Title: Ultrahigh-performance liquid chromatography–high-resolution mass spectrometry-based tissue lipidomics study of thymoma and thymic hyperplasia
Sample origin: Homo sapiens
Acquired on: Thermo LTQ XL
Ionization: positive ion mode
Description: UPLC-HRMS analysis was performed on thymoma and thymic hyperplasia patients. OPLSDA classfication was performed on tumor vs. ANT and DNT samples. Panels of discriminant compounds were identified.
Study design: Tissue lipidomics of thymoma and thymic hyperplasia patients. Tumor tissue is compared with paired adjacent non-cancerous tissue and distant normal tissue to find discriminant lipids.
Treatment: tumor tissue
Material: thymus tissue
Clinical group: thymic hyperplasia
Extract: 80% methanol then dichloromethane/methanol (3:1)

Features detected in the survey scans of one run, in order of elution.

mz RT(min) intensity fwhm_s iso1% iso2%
544.455 7.62 8.4e3 64 - -
792.550 7.67 2.0e4 16 41 14
785.544 7.67 5.2e3 5 - -
784.520 7.70 6.6e3 11 48 -
784.665 7.70 5.0e3 11 - -
573.489 7.70 3.9e3 42 - -
774.540 7.72 5.2e3 15 47 -
738.501 7.72 4.8e3 12 - -
784.650 7.74 6.5e3 12 53 -
749.615 7.76 6.2e4 12 33 7
145.169 7.76 5.7e4 27 - -
784.628 7.76 1.2e4 14 27 -
196.827 7.76 7.8e3 8 - -
784.533 7.76 6.4e3 22 44 -
114.065 7.76 5.6e3 44 - -
762.525 7.77 2.2e4 16 50 -
813.606 7.77 7.2e3 14 - -
682.538 7.77 6.6e3 12 - -
785.556 7.79 7.6e3 10 - -
784.537 7.79 7.3e3 4 - -
638.605 7.79 5.9e3 12 35 -
187.126 7.79 5.3e3 18 - -
742.511 7.79 4.0e3 7 - -
710.569 7.81 1.1e4 12 58 17
378.999 7.81 4.6e3 13 - -
812.541 7.84 7.2e4 15 39 12
838.555 7.84 1.6e4 19 47 -
692.556 7.84 1.4e4 15 46 -
302.305 7.84 1.0e4 67 - -
113.107 7.86 6.5e4 7 - -
908.663 7.86 2.0e4 11 54 14
114.091 7.86 1.0e4 49 - -
231.116 7.86 4.9e3 139 - -
294.981 7.86 4.5e3 12 - -
198.708 7.86 4.0e3 16 - -
324.216 7.88 1.7e4 57 - -
554.512 7.88 5.4e3 11 41 -
109.075 7.88 4.8e3 50 - -
385.349 7.88 4.4e3 65 - -
880.587 7.90 1.9e4 12 49 15
768.573 7.90 1.4e4 4 49 -
745.544 7.90 4.8e3 14 - -
194.117 7.90 3.9e3 98 - -
118.086 7.92 7.5e4 8 - -
740.542 7.92 9.3e3 13 68 -
822.596 7.92 5.7e3 13 - -
568.518 7.92 5.1e3 5 - -
145.169 7.93 6.2e4 11 - -
139.122 7.95 2.0e4 55 - -
143.154 7.95 8.3e3 49 - -
638.213 7.99 2.6e4 13 46 24
614.176 7.99 2.6e4 10 25 7
611.165 8.00 4.4e3 10 - -
113.107 8.02 7.3e4 14 - -
800.612 8.02 1.5e4 14 55 11
1068.700 8.02 1.3e4 14 63 23
568.541 8.02 1.1e4 10 53 -
886.628 8.02 8.2e3 13 - -
568.527 8.02 7.1e3 13 - -
801.643 8.02 4.2e3 14 - -
568.580 8.04 1.4e4 7 - -
196.823 8.04 8.0e3 27 - -
196.154 8.04 5.5e3 6 - -
198.711 8.04 5.2e3 41 - -
569.591 8.04 4.8e3 8 - -
610.150 8.04 4.0e3 14 - -
115.122 8.06 4.9e4 84 - -
125.107 8.06 1.8e4 86 - -
718.572 8.06 1.6e4 25 37 -
660.637 8.06 1.5e4 48 - -
184.180 8.06 8.3e3 66 - -
145.169 8.07 6.7e4 48 - -
111.091 8.07 4.4e4 86 4 -
614.185 8.07 9.0e3 7 - -
568.595 8.07 6.8e3 16 - -
836.613 8.09 5.2e4 13 42 12
141.113 8.09 9.4e3 57 - -
702.585 8.09 9.4e3 12 40 -
807.663 8.09 5.6e3 10 51 -
318.299 8.09 5.1e3 92 - -
130.158 8.11 1.7e4 58 - -
502.291 8.11 1.4e4 14 23 -
430.406 8.11 1.2e4 65 14 -
205.085 8.11 4.6e3 45 - -
584.522 8.12 6.8e3 14 34 -
661.641 8.12 5.4e3 52 - -
814.558 8.12 3.9e3 12 - -
436.341 8.14 5.6e4 57 18 -
782.567 8.14 3.6e4 15 42 -
185.164 8.14 5.0e3 28 - -
530.345 8.16 1.3e4 66 - -
682.360 8.16 4.0e3 64 52 -
116.143 8.20 3.3e4 87 - -
141.138 8.20 5.8e3 53 - -
110.059 8.21 1.0e4 79 - -
810.521 8.21 3.9e3 17 53 -
274.274 8.23 2.7e4 65 - -
358.367 8.23 2.1e4 62 - -
460.267 8.23 9.1e3 62 25 -
875.530 8.23 5.2e3 21 - -
146.173 8.23 4.1e3 32 - -
429.404 8.25 7.7e4 60 - -
100.111 8.25 1.8e4 60 - -
522.595 8.25 9.9e3 50 - -
516.423 8.25 8.2e3 63 - -
833.598 8.25 5.8e3 20 - -
330.336 8.27 2.2e4 66 - -
522.522 8.27 7.8e3 10 47 -
182.165 8.27 5.3e3 22 - -
600.517 8.27 4.1e3 19 - -
250.955 8.29 3.8e4 88 - -
117.138 8.29 2.2e4 62 - -
820.617 8.29 1.3e4 24 - -
792.551 8.29 1.1e4 14 47 -
798.597 8.30 1.3e4 18 47 -
103.122 8.30 7.1e3 28 - -
150.112 8.32 6.6e3 16 - -
604.579 8.34 9.9e3 13 44 -
860.612 8.34 4.0e3 11 - -
768.552 8.37 6.6e4 12 38 10
821.620 8.37 5.8e3 28 - -
906.647 8.39 1.8e4 12 41 13
680.500 8.39 9.8e3 7 - -
714.584 8.39 4.0e3 15 - -
268.299 8.41 1.8e4 11 - -
196.816 8.41 9.6e3 7 - -
680.444 8.41 7.2e3 5 - -
311.330 8.41 6.8e3 18 - -
712.521 8.41 6.8e3 11 - -
552.302 8.41 5.6e3 16 - -
708.412 8.41 4.1e3 11 - -
708.481 8.43 2.3e4 13 47 13
680.452 8.43 1.1e4 12 47 -
814.636 8.43 8.5e3 12 57 -
773.535 8.43 6.7e3 22 - -
495.229 8.43 5.2e3 19 - -
764.571 8.44 3.1e4 15 51 13
754.535 8.44 2.4e4 13 37 -
731.488 8.44 1.0e4 14 34 -
807.612 8.44 1.0e4 20 54 -
269.283 8.44 4.2e3 15 - -
584.525 8.44 3.9e3 16 - -
152.443 8.46 2.1e4 7 - -
196.819 8.46 1.3e4 7 - -
685.433 8.46 1.1e4 14 56 -
734.524 8.46 1.1e4 16 36 -
709.538 8.46 1.0e4 16 24 -
607.370 8.46 1.0e4 10 - -
198.712 8.46 7.6e3 8 - -
721.503 8.46 7.4e3 14 51 -
744.555 8.46 5.8e3 17 - -
810.621 8.46 5.0e3 5 - -
794.836 8.46 5.0e3 22 - -
813.606 8.46 4.3e3 20 - -
429.314 8.46 4.0e3 16 - -
836.613 8.47 3.5e4 19 - -
152.331 8.47 2.2e4 8 - -
582.507 8.47 1.9e4 13 - -
906.603 8.47 1.8e4 14 60 25
681.502 8.47 8.3e3 13 - -
709.573 8.47 6.4e3 11 - -
177.130 8.47 5.8e3 16 - -
551.289 8.47 4.8e3 8 - -
256.175 8.47 4.6e3 47 - -
791.668 8.49 2.1e4 14 44 12
708.470 8.49 9.9e3 16 56 -
1053.708 8.49 9.0e3 9 27 -
708.560 8.49 6.8e3 12 41 -
752.533 8.49 6.3e3 14 52 -
175.163 8.49 4.7e3 57 - -
774.538 8.49 4.3e3 17 - -
198.705 8.49 4.3e3 7 - -
779.581 8.49 4.1e3 15 78 -
1052.705 8.51 7.8e3 13 - -
776.555 8.51 6.7e3 22 - -
708.421 8.51 6.3e3 7 - -
708.603 8.51 5.6e3 10 - -
388.392 8.51 4.2e3 20 - -
681.461 8.51 3.9e3 11 - -
708.545 8.52 2.0e4 16 53 12
583.510 8.52 7.7e3 11 - -
708.590 8.52 5.2e3 12 - -
194.060 8.52 4.9e3 96 - -
607.380 8.52 4.6e3 8 - -
495.240 8.52 4.1e3 19 - -
608.369 8.52 4.1e3 13 - -
608.379 8.52 4.0e3 15 - -
552.310 8.52 4.0e3 5 - -
610.538 8.54 2.5e4 15 40 -
686.570 8.54 1.1e4 15 52 -
777.567 8.54 9.4e3 17 57 -
551.299 8.54 8.3e3 13 - -
775.551 8.54 5.8e3 19 - -
722.523 8.54 4.3e3 14 - -
167.154 8.54 4.1e3 6 - -
478.291 8.56 2.1e4 16 25 -
658.538 8.56 1.1e4 15 52 -
196.821 8.56 9.3e3 4 - -
698.561 8.56 4.4e3 12 66 -
113.070 8.56 4.1e3 11 - -
